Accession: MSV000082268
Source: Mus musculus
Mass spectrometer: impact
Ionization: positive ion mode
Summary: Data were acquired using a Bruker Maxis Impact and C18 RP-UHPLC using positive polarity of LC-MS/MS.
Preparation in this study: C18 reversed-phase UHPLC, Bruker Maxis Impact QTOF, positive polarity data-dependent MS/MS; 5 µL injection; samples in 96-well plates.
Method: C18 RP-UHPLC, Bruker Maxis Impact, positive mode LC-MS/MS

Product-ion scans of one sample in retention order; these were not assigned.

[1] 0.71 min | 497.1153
130.0478 6
136.0607 100
137.0649 6
159.0574 6
177.0333 16
178.0333 3
184.0963 7
231.0419 8
254.0601 3
261.1260 5
275.0862 3
288.0595 3
292.0876 4
293.0972 9
306.0748 3
334.1254 4
335.0850 4
348.0687 17
428.0358 9
437.1526 16
438.1536 5
464.1332 3

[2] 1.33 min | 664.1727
437.1542 8
539.9971 5
566.1967 16
567.1963 7
622.0291 100
623.0312 10

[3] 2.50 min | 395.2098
119.0376 5
136.0601 100
172.0844 8
178.0731 10
200.0851 7
243.0855 15
244.0929 5
334.0982 5
341.1233 14
359.1336 8

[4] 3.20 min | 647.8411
114.0913 15
120.0815 5
136.0724 8
142.0844 11
159.1075 6
257.1124 9
519.7871 19
520.2923 12
647.8412 100

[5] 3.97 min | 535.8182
126.0218 19
148.0031 100
159.1155 5
161.1323 4
208.0642 5
319.2430 5
337.2520 19
338.2566 4
355.2613 8
395.2556 6
412.2856 3
413.2637 7
462.2676 21
463.2697 7
480.2788 12
481.2795 4
484.2498 15
502.2603 29
503.2618 8
518.2267 9
519.2239 4
520.2681 17

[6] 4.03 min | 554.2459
103.0390 1
500.2110 1
518.2281 6
519.2327 1
536.2361 22
537.2379 7
538.2362 2
545.2420 2
546.2469 1
554.2449 100

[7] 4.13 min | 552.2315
148.0003 8
411.2444 10
534.2159 9
536.2635 6
552.2278 100

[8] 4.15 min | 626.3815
393.9680 2
415.9713 2
476.9936 2
478.9918 4
540.0007 3
541.0072 11
542.0078 2
559.0206 4
622.0287 5
623.0313 100
624.0331 33

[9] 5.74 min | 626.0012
475.9927 3
476.9958 2
478.9882 3
540.0040 4
541.0090 10
559.0178 3
622.0261 16
623.0318 100
624.0350 19

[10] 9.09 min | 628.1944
223.0619 60
224.0651 16
225.0415 26
266.9964 13
281.0495 18
285.0080 28
286.0075 7
297.0867 6
299.0617 36
300.0634 14
301.0553 10
341.0161 8
355.0677 100
356.0692 36
357.0659 13
359.0257 23
360.0254 7
371.1009 15
372.1073 8
373.0758 7
429.0884 11
625.0352 7

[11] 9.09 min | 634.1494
224.0658 14
226.0419 8
287.0055 9
300.0626 9
356.0637 7
357.0674 13
358.0645 8
634.1487 100

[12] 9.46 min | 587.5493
157.8609 2
558.0058 2
559.0180 3
587.5500 100

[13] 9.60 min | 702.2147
149.0439 11
167.0538 11
223.0626 42
224.0641 10
225.0425 23
267.0016 11
281.0506 11
285.0085 29
286.0105 7
299.0609 47
300.0617 10
341.0157 9
355.0692 100
356.0698 26
357.0675 15
359.0270 41
360.0284 13
361.0271 9
371.1010 23
373.0966 9
429.0894 20
430.0856 9

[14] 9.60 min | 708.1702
224.0653 8
287.0091 7
299.0636 10
301.0616 7
302.0502 6
355.0739 12
356.0631 8
357.0645 14
358.0695 11
361.0278 8
362.0241 6
433.0866 7
708.1707 100
